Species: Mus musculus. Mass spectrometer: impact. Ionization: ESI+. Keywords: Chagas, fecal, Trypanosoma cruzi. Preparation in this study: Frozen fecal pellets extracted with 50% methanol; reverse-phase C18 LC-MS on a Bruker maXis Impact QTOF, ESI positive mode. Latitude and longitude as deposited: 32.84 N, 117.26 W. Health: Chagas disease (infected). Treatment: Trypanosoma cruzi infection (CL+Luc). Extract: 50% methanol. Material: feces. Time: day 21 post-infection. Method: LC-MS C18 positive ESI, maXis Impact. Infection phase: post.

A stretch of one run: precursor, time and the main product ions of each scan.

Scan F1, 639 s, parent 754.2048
# m/e | height
87.0494 | 331
99.0853 | 420
115.0803 | 343
117.0957 | 999
133.0895 | 346
157.1273 | 382
175.1367 | 815
233.1770 | 337
389.2523 | 455
421.2426 | 298
438.2895 | 281
447.2932 | 583
454.2852 | 278
505.3359 | 336
512.3265 | 357
563.3751 | 382
621.4182 | 457
653.4111 | 319
679.4564 | 473
711.4499 | 394
737.5029 | 454
750.8354 | 336

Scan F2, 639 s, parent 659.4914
# m/e | height
117.0961 | 986
157.1264 | 414
175.1371 | 609
233.1784 | 439
373.2412 | 415
375.2379 | 628
389.2529 | 706
402.2619 | 450
409.2691 | 562
431.2809 | 551
433.2793 | 830
438.2881 | 489
447.2941 | 999
460.3031 | 512
467.3120 | 434
489.3234 | 475
491.3187 | 728
505.3343 | 898
549.3636 | 671
563.3765 | 724
607.4028 | 683
621.4196 | 684

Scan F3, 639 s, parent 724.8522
# m/e | height
99.0853 | 410
115.0797 | 516
117.0962 | 999
157.1266 | 664
175.1369 | 886
233.1773 | 557
389.2528 | 435
391.2320 | 327
439.2801 | 328
447.2935 | 614
449.2751 | 346
468.3010 | 398
505.3364 | 521
507.3160 | 377
563.3767 | 469
621.4160 | 427
623.4004 | 331
679.4573 | 549
681.4449 | 421
709.4704 | 347
721.4836 | 449
721.8174 | 413

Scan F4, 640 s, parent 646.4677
# m/e | height
117.0959 | 588
157.1257 | 260
175.1364 | 461
233.1781 | 247
313.2011 | 285
380.2486 | 350
389.2529 | 768
409.2703 | 439
409.7711 | 254
438.2908 | 485
438.7931 | 277
447.2942 | 999
467.3112 | 496
496.3340 | 321
505.3371 | 828
525.3508 | 303
563.3784 | 783
621.4194 | 785
622.4213 | 245
643.4353 | 462
643.7712 | 403
644.1055 | 293

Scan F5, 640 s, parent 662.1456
# m/e | height
117.0961 | 885
157.1266 | 385
175.1375 | 611
373.2384 | 427
375.2373 | 532
389.2543 | 776
402.2620 | 481
409.2684 | 395
431.2817 | 548
433.2783 | 815
438.2889 | 519
447.2949 | 999
460.3039 | 537
467.3123 | 439
489.3210 | 454
491.3199 | 793
505.3356 | 784
549.3623 | 633
563.3762 | 760
607.4026 | 644
621.4185 | 756
622.4236 | 340

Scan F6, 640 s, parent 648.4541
# m/e | height
117.0958 | 542
175.1371 | 451
233.1777 | 310
313.2024 | 284
371.2434 | 289
380.2482 | 476
389.2531 | 808
409.2687 | 634
409.7715 | 281
438.2912 | 607
438.7898 | 248
447.2949 | 999
448.2979 | 258
467.3104 | 681
467.8146 | 263
496.3328 | 490
496.8323 | 252
505.3351 | 826
525.3535 | 348
563.3787 | 649
621.4191 | 851
622.4224 | 288

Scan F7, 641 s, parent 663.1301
# m/e | height
117.0959 | 807
175.1368 | 462
373.2407 | 478
375.2370 | 586
380.2483 | 380
389.2531 | 831
402.2619 | 677
409.2694 | 544
431.2817 | 678
433.2784 | 790
438.2912 | 610
447.2944 | 999
460.3028 | 667
467.3109 | 441
489.3219 | 573
491.3200 | 713
505.3360 | 831
518.3436 | 378
549.3630 | 582
563.3769 | 802
607.4036 | 622
621.4186 | 790

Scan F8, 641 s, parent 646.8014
# m/e | height
115.0797 | 295
117.0957 | 507
175.1370 | 368
186.1285 | 280
313.2021 | 260
331.2098 | 239
351.2278 | 239
371.2428 | 241
380.2485 | 330
389.2526 | 768
409.2702 | 492
438.2898 | 547
447.2953 | 999
448.2972 | 251
467.3113 | 449
467.8111 | 251
496.3314 | 323
505.3356 | 936
525.3511 | 238
563.3779 | 680
621.4191 | 858
622.4240 | 309

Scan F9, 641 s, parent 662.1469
# m/e | height
117.0962 | 818
157.1260 | 433
175.1367 | 579
373.2415 | 403
375.2382 | 611
389.2538 | 652
402.2617 | 485
409.2698 | 538
431.2801 | 574
433.2796 | 843
438.2895 | 564
447.2943 | 999
460.3022 | 535
467.3112 | 478
489.3232 | 506
491.3204 | 644
505.3358 | 817
518.3431 | 412
549.3624 | 685
563.3771 | 743
607.4042 | 695
621.4199 | 870

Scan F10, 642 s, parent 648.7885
# m/e | height
117.0956 | 516
175.1370 | 397
313.2020 | 341
331.2114 | 282
351.2295 | 357
380.2484 | 541
389.2537 | 844
409.2702 | 669
409.7730 | 300
438.2906 | 745
438.7921 | 363
447.2952 | 999
467.3116 | 685
467.8142 | 314
496.3319 | 531
496.8338 | 277
505.3351 | 904
525.3524 | 298
563.3770 | 789
564.3820 | 301
621.4186 | 856
622.4213 | 292

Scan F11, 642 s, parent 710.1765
# m/e | height
117.0963 | 999
157.1263 | 570
175.1378 | 961
233.1790 | 460
389.2527 | 499
405.2470 | 471
409.2697 | 392
417.2656 | 381
446.2858 | 485
447.2930 | 786
463.2889 | 533
475.3082 | 589
491.3188 | 400
504.3318 | 519
505.3367 | 686
521.3331 | 439
563.3768 | 622
579.3706 | 435
621.4188 | 674
637.4155 | 511
679.4591 | 758
695.4547 | 502

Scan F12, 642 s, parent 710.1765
# m/e | height
99.0854 | 381
117.0957 | 999
157.1270 | 504
175.1371 | 830
233.1788 | 390
389.2535 | 533
405.2477 | 454
409.2700 | 380
417.2670 | 379
438.2908 | 457
447.2943 | 708
463.2897 | 444
475.3075 | 431
504.3278 | 390
505.3371 | 609
521.3304 | 417
563.3767 | 541
579.3727 | 408
621.4185 | 592
637.4152 | 415
679.4592 | 644
695.4557 | 487

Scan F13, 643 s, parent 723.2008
# m/e | height
117.0960 | 999
157.1261 | 482
175.1376 | 847
233.1781 | 500
389.2518 | 561
391.2330 | 480
409.2682 | 416
410.2594 | 419
438.2893 | 553
439.2814 | 512
447.2935 | 562
449.2750 | 466
468.3030 | 640
496.3304 | 456
497.3205 | 492
505.3342 | 631
563.3778 | 645
621.4188 | 628
623.3999 | 444
679.4584 | 730
681.4406 | 497
721.4825 | 545

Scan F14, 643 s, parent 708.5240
# m/e | height
99.0859 | 445
115.0799 | 420
117.0958 | 999
175.1378 | 814
389.2519 | 603
405.2484 | 510
409.2718 | 459
417.2688 | 411
438.2898 | 416
446.2870 | 554
447.2942 | 745
463.2888 | 490
467.3090 | 439
475.3060 | 582
504.3299 | 503
505.3361 | 679
521.3283 | 443
563.3799 | 679
621.4183 | 702
637.4142 | 398
679.4564 | 697
695.4556 | 576

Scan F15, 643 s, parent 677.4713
# m/e | height
115.0811 | 445
117.0955 | 999
157.1272 | 534
175.1373 | 721
186.1283 | 475
389.2540 | 811
409.2701 | 587
419.2658 | 534
424.2741 | 451
438.2951 | 512
447.2945 | 730
477.3064 | 681
482.3127 | 419
505.3332 | 634
535.3417 | 424
563.3774 | 526
569.3772 | 432
593.3869 | 449
607.4034 | 536
621.4191 | 566
651.4282 | 395
665.4406 | 435

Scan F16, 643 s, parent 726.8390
# m/e | height
117.0962 | 780
175.1371 | 856
380.2507 | 780
381.2396 | 630
389.2537 | 725
409.2697 | 722
410.2600 | 874
438.2896 | 790
439.2803 | 962
447.2946 | 999
449.2757 | 735
467.3090 | 794
468.3023 | 959
497.3217 | 817
505.3353 | 838
526.3435 | 640
555.3662 | 636
563.3776 | 848
621.4171 | 776
623.3979 | 593
679.4595 | 813
681.4434 | 675

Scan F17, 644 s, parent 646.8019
# m/e | height
117.0963 | 525
175.1376 | 404
313.2024 | 269
331.2131 | 252
371.2442 | 258
380.2497 | 391
389.2548 | 732
409.2701 | 532
409.7729 | 245
438.2911 | 574
438.7935 | 271
447.2955 | 999
448.2991 | 245
467.3121 | 535
467.8138 | 255
496.3336 | 353
505.3374 | 893
525.3546 | 271
563.3792 | 854
564.3812 | 288
621.4213 | 901
622.4243 | 300

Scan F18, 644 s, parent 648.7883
# m/e | height
117.0964 | 85
175.1381 | 66
313.2030 | 57
331.2129 | 57
351.2294 | 56
371.2445 | 58
380.2491 | 99
389.2549 | 144
409.2706 | 127
409.7722 | 53
438.2918 | 128
438.7932 | 59
447.2959 | 182
467.3125 | 124
467.8153 | 60
496.3333 | 99
505.3380 | 152
525.3536 | 70
563.3792 | 140
621.4221 | 157
622.4252 | 61
648.7806 | 999

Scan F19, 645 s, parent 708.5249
# m/e | height
99.0859 | 474
115.0807 | 504
117.0962 | 999
157.1265 | 624
175.1380 | 957
233.1801 | 545
388.2471 | 532
389.2528 | 663
405.2497 | 554
417.2691 | 567
438.2923 | 616
446.2900 | 698
447.2960 | 998
463.2906 | 657
475.3092 | 563
504.3300 | 715
505.3373 | 879
563.3802 | 674
621.4182 | 716
637.4151 | 574
679.4616 | 826
695.4570 | 634

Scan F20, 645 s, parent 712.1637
# m/e | height
117.0963 | 92
175.1379 | 77
186.1290 | 54
388.2457 | 70
389.2535 | 89
405.2488 | 73
409.2693 | 73
417.2683 | 82
438.2923 | 79
446.2885 | 78
447.2961 | 113
463.2905 | 53
475.3106 | 86
504.3301 | 87
505.3365 | 86
533.3528 | 61
563.3777 | 88
621.4205 | 84
637.4155 | 61
679.4627 | 86
695.4584 | 74
712.1544 | 999

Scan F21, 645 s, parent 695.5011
# m/e | height
115.0811 | 480
117.0963 | 999
175.1380 | 887
233.1787 | 566
389.2542 | 717
409.2703 | 496
419.2626 | 697
424.2755 | 575
438.2912 | 460
447.2966 | 896
453.2978 | 501
467.3100 | 478
477.3075 | 729
482.3197 | 498
505.3373 | 960
535.3477 | 469
563.3782 | 801
593.3898 | 551
621.4209 | 662
651.4291 | 637
679.4607 | 673
692.4666 | 469

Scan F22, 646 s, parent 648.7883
# m/e | height
117.0966 | 85
175.1380 | 53
313.2031 | 55
331.2131 | 51
351.2294 | 47
371.2451 | 47
380.2507 | 93
389.2549 | 134
409.2714 | 131
409.7716 | 56
438.2919 | 128
438.7935 | 57
447.2964 | 163
467.3133 | 119
467.8145 | 60
496.3346 | 88
505.3383 | 148
525.3544 | 63
563.3792 | 137
621.4228 | 155
622.4257 | 57
648.7807 | 999

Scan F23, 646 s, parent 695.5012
# m/e | height
117.0963 | 999
157.1278 | 455
175.1376 | 774
233.1791 | 492
361.2226 | 440
389.2549 | 649
395.2554 | 434
419.2661 | 719
424.2756 | 518
438.2921 | 578
447.2959 | 859
453.2976 | 475
467.3116 | 440
477.3093 | 540
482.3188 | 578
505.3387 | 712
535.3492 | 505
563.3795 | 736
593.3885 | 611
621.4220 | 702
651.4326 | 766
679.4639 | 883

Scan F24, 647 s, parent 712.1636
# m/e | height
117.0963 | 85
175.1378 | 71
388.2472 | 79
389.2546 | 81
405.2487 | 73
409.2716 | 67
417.2687 | 91
438.2927 | 78
446.2885 | 93
446.7911 | 51
447.2970 | 113
467.3132 | 64
475.3119 | 75
504.3317 | 77
505.3403 | 90
533.3534 | 58
563.3794 | 79
621.4191 | 72
637.4141 | 61
679.4629 | 97
695.4591 | 84
712.1553 | 999

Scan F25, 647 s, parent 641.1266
# m/e | height
108.0911 | 222
115.0801 | 211
117.0964 | 647
157.1266 | 247
175.1380 | 444
233.1797 | 291
313.2021 | 233
331.2126 | 220
371.2443 | 222
380.2501 | 265
389.2542 | 666
409.2709 | 304
438.2900 | 442
447.2962 | 999
448.3008 | 217
467.3129 | 345
496.3353 | 279
505.3376 | 894
506.3431 | 220
563.3795 | 743
564.3834 | 203
621.4212 | 694

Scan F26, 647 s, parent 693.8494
# m/e | height
117.0960 | 999
157.1263 | 506
175.1371 | 728
233.1787 | 475
389.2536 | 639
395.2542 | 537
409.2714 | 482
419.2634 | 684
424.2756 | 575
438.2901 | 500
447.2946 | 755
453.2963 | 780
467.3116 | 586
477.3062 | 599
482.3181 | 528
505.3383 | 757
511.3387 | 462
535.3470 | 555
563.3771 | 700
621.4203 | 646
651.4303 | 648
679.4615 | 696

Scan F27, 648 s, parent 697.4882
# m/e | height
117.0958 | 98
175.1376 | 69
389.2531 | 88
395.2556 | 75
409.2695 | 69
419.2652 | 84
424.2758 | 111
438.2914 | 77
447.2952 | 97
453.2962 | 97
467.3114 | 77
477.3054 | 73
482.3167 | 100
496.3323 | 65
505.3357 | 96
511.3379 | 72
540.3586 | 66
563.3771 | 83
621.4198 | 85
651.4314 | 88
679.4610 | 86
697.4780 | 999

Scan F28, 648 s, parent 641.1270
# m/e | height
99.0860 | 232
108.0908 | 180
115.0800 | 211
117.0960 | 688
157.1263 | 204
175.1372 | 494
233.1773 | 239
313.2007 | 212
331.2119 | 222
380.2483 | 254
389.2543 | 774
409.2701 | 394
438.2906 | 411
438.7920 | 179
447.2950 | 999
448.2982 | 213
467.3115 | 323
496.3316 | 274
505.3364 | 855
525.3518 | 183
563.3790 | 687
621.4211 | 718

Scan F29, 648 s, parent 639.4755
# m/e | height
108.0913 | 204
117.0963 | 769
157.1260 | 332
175.1376 | 560
186.1284 | 205
233.1798 | 248
313.2012 | 241
331.2094 | 213
380.2498 | 378
389.2525 | 610
409.2705 | 575
438.2911 | 634
438.7920 | 233
447.2937 | 999
448.2999 | 210
467.3129 | 566
467.8126 | 241
496.3307 | 278
505.3365 | 790
525.3547 | 213
563.3779 | 702
621.4180 | 495

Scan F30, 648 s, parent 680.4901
# m/e | height
115.0804 | 273
117.0963 | 590
175.1376 | 448
389.2554 | 348
409.2720 | 286
431.2821 | 273
433.2795 | 358
447.2940 | 442
460.3035 | 288
505.3387 | 370
563.3759 | 357
607.4055 | 288
621.4194 | 334
665.4463 | 307
677.4614 | 999
677.7119 | 660
677.7964 | 480
677.9611 | 490
678.1317 | 376
678.2094 | 316
678.4622 | 527
678.7031 | 353

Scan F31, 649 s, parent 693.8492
# m/e | height
117.0965 | 999
175.1375 | 743
233.1791 | 496
361.2232 | 527
389.2529 | 634
395.2547 | 564
409.2718 | 480
419.2657 | 645
424.2742 | 573
438.2912 | 529
447.2956 | 859
453.2956 | 725
467.3114 | 484
477.3057 | 635
482.3179 | 561
505.3363 | 766
511.3383 | 458
535.3486 | 456
563.3789 | 629
621.4209 | 646
651.4293 | 639
679.4623 | 784

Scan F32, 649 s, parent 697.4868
# m/e | height
117.0959 | 81
175.1370 | 57
380.2500 | 61
389.2545 | 81
395.2552 | 81
409.2699 | 68
419.2639 | 81
424.2754 | 91
438.2906 | 78
447.2943 | 95
453.2964 | 87
467.3119 | 68
477.3072 | 56
482.3181 | 77
496.3333 | 54
505.3375 | 86
511.3383 | 72
563.3790 | 79
621.4205 | 87
651.4302 | 65
679.4634 | 93
697.4782 | 999

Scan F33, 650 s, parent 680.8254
# m/e | height
117.0958 | 895
157.1274 | 583
175.1379 | 823
380.2502 | 533
389.2538 | 763
409.2707 | 501
431.2834 | 622
433.2791 | 660
447.2957 | 895
460.3031 | 531
491.3247 | 567
496.3335 | 467
505.3357 | 776
549.3599 | 626
563.3793 | 743
607.4073 | 547
621.4172 | 647
665.4461 | 792
677.4559 | 999
677.7103 | 973
677.9604 | 792
678.4564 | 528

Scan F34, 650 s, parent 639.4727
# m/e | height
108.0919 | 240
117.0966 | 866
157.1275 | 296
175.1368 | 592
233.1777 | 359
313.2014 | 375
331.2125 | 258
371.2428 | 315
380.2513 | 306
389.2529 | 703
409.2705 | 472
409.7741 | 246
438.2887 | 521
438.7940 | 258
447.2936 | 999
467.3130 | 475
467.8143 | 250
496.3318 | 346
505.3367 | 847
525.3536 | 291
563.3774 | 687
621.4184 | 569

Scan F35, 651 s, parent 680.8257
# m/e | height
99.0858 | 472
117.0960 | 999
175.1373 | 828
375.2368 | 643
389.2523 | 787
431.2834 | 488
433.2783 | 744
438.2912 | 660
447.2940 | 984
460.3048 | 694
467.3139 | 474
489.3215 | 488
491.3208 | 782
505.3365 | 832
549.3626 | 649
563.3784 | 808
607.4041 | 653
621.4196 | 802
665.4454 | 696
677.4577 | 584
677.7084 | 792
677.9598 | 511

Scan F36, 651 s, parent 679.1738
# m/e | height
117.0963 | 915
175.1380 | 593
375.2388 | 507
380.2499 | 509
389.2530 | 633
402.2620 | 573
409.2698 | 676
431.2808 | 711
433.2789 | 742
438.2904 | 647
447.2946 | 999
460.3029 | 653
467.3105 | 491
489.3224 | 489
491.3201 | 718
505.3367 | 827
549.3621 | 532
563.3765 | 657
607.4037 | 616
621.4190 | 709
665.4418 | 696
677.4597 | 818

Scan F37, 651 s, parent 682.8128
# m/e | height
117.0957 | 710
375.2365 | 588
380.2492 | 543
389.2544 | 688
402.2621 | 719
409.2708 | 592
431.2817 | 662
433.2791 | 694
438.2901 | 676
447.2945 | 999
460.3052 | 672
467.3122 | 560
489.3219 | 560
491.3206 | 626
496.3322 | 523
505.3358 | 708
518.3442 | 509
549.3627 | 509
563.3776 | 574
621.4191 | 745
665.4446 | 628
679.4603 | 858

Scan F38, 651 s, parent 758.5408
# m/e | height
87.0503 | 348
99.0861 | 418
117.0959 | 999
157.1268 | 693
175.1363 | 905
186.1284 | 399
233.1795 | 529
389.2534 | 370
432.2707 | 332
438.2889 | 336
447.2941 | 461
461.2970 | 344
490.3157 | 420
505.3389 | 513
519.3369 | 390
563.3786 | 395
621.4202 | 403
667.4297 | 356
679.4563 | 388
737.4988 | 383
755.1733 | 342
755.5071 | 390

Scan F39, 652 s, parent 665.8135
# m/e | height
115.0799 | 217
117.0958 | 483
157.1268 | 217
175.1362 | 340
233.1794 | 231
380.2488 | 265
389.2535 | 442
409.2697 | 373
409.7710 | 256
438.2917 | 393
438.7939 | 205
447.2936 | 568
467.3079 | 335
496.3301 | 270
505.3359 | 435
525.3546 | 212
563.3787 | 414
621.4211 | 579
662.7867 | 999
663.1214 | 921
663.4548 | 769
663.7899 | 373

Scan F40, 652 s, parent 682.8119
# m/e | height
117.0960 | 79
375.2383 | 78
380.2489 | 60
389.2548 | 95
402.2632 | 95
409.2711 | 90
431.2831 | 116
433.2809 | 97
438.2913 | 86
447.2960 | 103
460.3054 | 99
467.3104 | 74
489.3244 | 84
491.3226 | 77
505.3367 | 86
549.3616 | 69
563.3782 | 88
607.4048 | 72
621.4200 | 84
665.4469 | 81
679.4628 | 114
682.8029 | 999

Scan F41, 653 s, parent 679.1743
# m/e | height
117.0964 | 912
175.1373 | 710
375.2384 | 514
389.2538 | 804
402.2626 | 711
409.2708 | 615
431.2831 | 641
433.2797 | 792
438.2921 | 673
447.2957 | 999
460.3049 | 662
467.3130 | 499
489.3236 | 534
491.3215 | 765
496.3321 | 556
505.3361 | 864
549.3625 | 602
563.3789 | 815
607.4058 | 672
621.4200 | 826
665.4464 | 704
677.4579 | 585

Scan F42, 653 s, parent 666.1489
# m/e | height
115.0802 | 279
117.0963 | 728
157.1261 | 278
175.1374 | 427
186.1283 | 289
233.1786 | 293
380.2487 | 431
389.2544 | 624
409.2709 | 517
438.2946 | 545
447.2966 | 999
467.3112 | 560
496.3326 | 430
505.3380 | 808
506.3398 | 282
525.3527 | 312
563.3770 | 729
621.4199 | 795
622.4279 | 280
662.7875 | 482
663.1244 | 721
663.4537 | 414

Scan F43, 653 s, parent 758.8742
# m/e | height
99.0855 | 415
115.0796 | 341
117.0961 | 999
133.0910 | 341
157.1277 | 542
175.1383 | 717
186.1294 | 342
233.1803 | 448
389.2549 | 363
432.2729 | 390
438.2911 | 430
447.2957 | 480
461.2961 | 349
490.3134 | 468
505.3377 | 432
519.3384 | 400
563.3782 | 386
621.4194 | 437
667.4237 | 366
679.4644 | 366
725.4710 | 369
737.5034 | 623

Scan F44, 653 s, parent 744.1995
# m/e | height
87.0501 | 322
99.0857 | 392
115.0800 | 338
117.0961 | 999
157.1270 | 558
175.1371 | 655
186.1281 | 312
233.1801 | 361
389.2536 | 388
447.2954 | 366
468.3044 | 283
497.3249 | 277
505.3369 | 402
526.3477 | 273
555.3661 | 297
563.3743 | 363
621.4213 | 417
623.4001 | 268
679.4615 | 378
681.4453 | 276
737.5062 | 391
739.4863 | 321

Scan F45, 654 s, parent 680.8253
# m/e | height
117.0963 | 999
175.1371 | 571
233.1794 | 415
375.2391 | 511
380.2494 | 412
389.2548 | 614
409.2700 | 544
431.2827 | 583
433.2805 | 793
438.2922 | 505
447.2963 | 803
460.3048 | 551
467.3134 | 453
489.3251 | 542
491.3215 | 651
505.3370 | 852
549.3647 | 610
563.3806 | 759
607.4056 | 681
621.4215 | 701
665.4467 | 766
677.7113 | 473

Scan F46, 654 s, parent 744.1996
# m/e | height
99.0868 | 362
115.0802 | 419
117.0964 | 999
157.1279 | 408
175.1376 | 730
233.1797 | 456
389.2530 | 418
391.2328 | 398
409.2715 | 312
438.2926 | 431
447.2974 | 452
467.3113 | 318
468.3044 | 304
497.3242 | 314
505.3383 | 356
563.3795 | 441
621.4197 | 331
623.3982 | 436
679.4606 | 342
737.5067 | 417
739.4855 | 416
740.4930 | 301

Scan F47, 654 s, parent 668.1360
# m/e | height
117.0962 | 126
175.1373 | 88
186.1289 | 63
313.2019 | 71
351.2297 | 68
380.2504 | 130
389.2540 | 159
409.2707 | 158
409.7712 | 65
438.2923 | 174
438.7945 | 90
447.2965 | 234
448.2991 | 64
467.3131 | 145
467.8144 | 83
496.3351 | 133
505.3377 | 187
525.3550 | 76
563.3795 | 154
621.4210 | 163
666.4534 | 65
668.1280 | 999

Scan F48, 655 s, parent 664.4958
# m/e | height
117.0964 | 666
175.1377 | 527
186.1288 | 297
233.1787 | 355
313.2025 | 270
331.2128 | 262
351.2281 | 270
371.2442 | 272
380.2504 | 414
389.2546 | 714
409.2695 | 571
409.7738 | 271
438.2930 | 664
438.7923 | 305
447.2960 | 999
467.3121 | 695
467.8136 | 274
496.3334 | 561
505.3379 | 842
525.3552 | 361
563.3793 | 780
621.4212 | 880

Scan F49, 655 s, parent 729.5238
# m/e | height
115.0804 | 537
117.0968 | 954
157.1276 | 605
175.1373 | 999
233.1789 | 617
389.2549 | 578
409.2693 | 443
419.2676 | 449
446.2905 | 547
447.2950 | 661
463.2923 | 442
475.3128 | 503
505.3376 | 858
563.3793 | 506
579.3722 | 497
621.4188 | 490
637.4149 | 451
679.4635 | 467
682.4673 | 549
695.4556 | 594
726.1541 | 507
726.4952 | 591

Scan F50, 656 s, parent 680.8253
# m/e | height
117.0955 | 999
175.1368 | 727
233.1780 | 430
375.2367 | 527
389.2518 | 713
402.2612 | 571
409.2681 | 470
431.2810 | 573
433.2797 | 895
438.2902 | 619
447.2943 | 968
460.3035 | 631
467.3110 | 485
489.3227 | 493
491.3203 | 790
496.3307 | 460
505.3364 | 991
549.3618 | 614
563.3765 | 758
607.4019 | 639
621.4189 | 842
665.4456 | 794

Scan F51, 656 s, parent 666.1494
# m/e | height
117.0958 | 575
175.1366 | 374
186.1283 | 252
233.1782 | 253
313.2012 | 263
331.2110 | 250
380.2483 | 435
389.2528 | 786
409.2688 | 545
438.2907 | 708
438.7914 | 268
447.2943 | 999
467.3102 | 501
467.8137 | 278
496.3309 | 422
496.8329 | 243
505.3340 | 905
525.3519 | 287
563.3768 | 766
564.3793 | 239
621.4185 | 766
622.4216 | 273

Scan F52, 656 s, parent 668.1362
# m/e | height
117.0957 | 480
175.1364 | 366
186.1283 | 297
313.2010 | 299
351.2267 | 332
380.2482 | 643
389.2527 | 760
409.2686 | 764
409.7716 | 315
438.2900 | 755
438.7914 | 343
447.2943 | 999
467.3109 | 767
467.8134 | 351
496.3318 | 583
496.8344 | 291
505.3357 | 772
525.3519 | 458
525.8547 | 269
563.3770 | 628
621.4174 | 793
622.4225 | 272

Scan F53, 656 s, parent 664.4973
# m/e | height
117.0959 | 577
175.1371 | 403
186.1278 | 291
233.1789 | 290
313.2004 | 349
371.2429 | 277
380.2491 | 535
389.2528 | 732
409.2692 | 596
438.2899 | 728
438.7911 | 310
447.2945 | 999
467.3103 | 641
467.8133 | 335
496.3314 | 524
496.8338 | 269
505.3358 | 932
525.3519 | 408
554.3710 | 273
563.3779 | 758
621.4182 | 865
622.4214 | 312

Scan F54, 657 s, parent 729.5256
# m/e | height
99.0858 | 390
115.0803 | 380
117.0958 | 999
157.1265 | 682
175.1369 | 805
233.1784 | 489
388.2486 | 372
389.2517 | 442
417.2646 | 389
438.2874 | 354
446.2870 | 505
447.2931 | 648
463.2883 | 365
475.3067 | 444
504.3283 | 449
505.3356 | 509
521.3296 | 348
563.3763 | 470
621.4161 | 422
637.4150 | 391
679.4599 | 604
695.4545 | 468

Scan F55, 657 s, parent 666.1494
# m/e | height
117.0954 | 588
157.1267 | 250
175.1369 | 478
233.1781 | 270
313.2008 | 245
331.2108 | 249
380.2479 | 417
389.2533 | 730
409.2692 | 608
409.7692 | 298
438.2901 | 590
438.7922 | 304
447.2938 | 999
467.3102 | 563
467.8126 | 305
496.3305 | 451
496.8343 | 251
505.3348 | 916
525.3534 | 360
563.3763 | 811
621.4185 | 843
622.4216 | 277

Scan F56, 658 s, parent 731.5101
# m/e | height
99.0857 | 66
117.0959 | 107
157.1265 | 61
175.1367 | 83
388.2443 | 68
389.2522 | 63
405.2479 | 60
409.2691 | 61
417.2665 | 86
438.2896 | 67
446.2881 | 93
447.2933 | 101
467.3098 | 59
475.3072 | 68
504.3301 | 69
505.3359 | 87
533.3504 | 64
563.3771 | 82
621.4189 | 76
679.4592 | 91
695.4538 | 58
731.4996 | 999

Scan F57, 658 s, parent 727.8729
# m/e | height
99.0854 | 438
117.0957 | 999
175.1373 | 907
233.1782 | 571
380.2507 | 412
388.2458 | 429
389.2535 | 488
405.2471 | 476
409.2689 | 509
417.2676 | 494
438.2879 | 537
446.2880 | 665
447.2917 | 695
463.2899 | 527
475.3099 | 484
504.3279 | 513
505.3350 | 641
533.3486 | 441
563.3767 | 514
621.4174 | 525
679.4586 | 643
695.4583 | 414

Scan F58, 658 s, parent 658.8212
# m/e | height
99.0859 | 301
115.0806 | 274
117.0960 | 754
157.1268 | 364
175.1365 | 574
186.1283 | 247
233.1778 | 475
313.2013 | 294
331.2122 | 304
380.2477 | 412
389.2535 | 614
409.2697 | 511
438.2911 | 559
447.2942 | 999
467.3100 | 509
467.8125 | 264
496.3311 | 498
505.3334 | 846
525.3510 | 298
563.3774 | 593
621.4171 | 512
655.6945 | 334

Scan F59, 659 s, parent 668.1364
# m/e | height
117.0959 | 521
175.1369 | 376
313.2021 | 357
351.2275 | 300
371.2434 | 318
380.2484 | 495
389.2529 | 790
409.2688 | 787
409.7707 | 352
438.2907 | 846
438.7914 | 416
447.2942 | 999
467.3113 | 833
467.8127 | 391
496.3312 | 610
496.8342 | 302
505.3353 | 854
525.3527 | 466
554.3735 | 292
563.3775 | 795
621.4178 | 815
622.4216 | 310

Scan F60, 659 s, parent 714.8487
# m/e | height
117.0956 | 999
175.1371 | 836
389.2523 | 541
395.2567 | 521
409.2694 | 541
419.2619 | 788
424.2727 | 667
438.2906 | 582
447.2936 | 653
453.2980 | 709
477.3065 | 654
482.3156 | 565
505.3337 | 650
535.3445 | 575
563.3754 | 605
593.3905 | 589
621.4184 | 707
651.4308 | 551
667.4567 | 511
667.7922 | 576
679.4597 | 582
709.4715 | 654

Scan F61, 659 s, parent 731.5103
# m/e | height
117.0956 | 107
175.1374 | 58
380.2494 | 55
388.2462 | 59
389.2526 | 76
405.2474 | 62
409.2673 | 55
417.2651 | 85
438.2891 | 70
446.2871 | 81
447.2941 | 95
467.3127 | 71
475.3076 | 87
504.3285 | 72
505.3364 | 78
533.3498 | 63
563.3770 | 79
621.4207 | 79
637.4133 | 57
679.4608 | 80
695.4565 | 64
731.5002 | 999

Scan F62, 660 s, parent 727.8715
# m/e | height
117.0958 | 999
157.1255 | 549
175.1367 | 919
233.1782 | 455
380.2469 | 441
388.2473 | 526
389.2532 | 598
405.2485 | 530
409.2704 | 505
417.2653 | 538
438.2917 | 624
446.2877 | 566
447.2941 | 702
463.2882 | 482
467.3102 | 505
475.3066 | 566
504.3290 | 550
505.3368 | 719
563.3760 | 676
621.4210 | 687
679.4617 | 741
695.4549 | 627

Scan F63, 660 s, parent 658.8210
# m/e | height
99.0863 | 262
108.0914 | 315
117.0959 | 848
157.1277 | 372
175.1374 | 753
233.1776 | 435
313.2018 | 295
351.2289 | 257
380.2495 | 534
389.2536 | 681
409.2696 | 579
409.7737 | 259
438.2914 | 743
447.2943 | 999
467.3130 | 588
496.3314 | 361
505.3353 | 790
525.3522 | 329
563.3780 | 818
621.4197 | 606
655.6976 | 318
655.9441 | 348
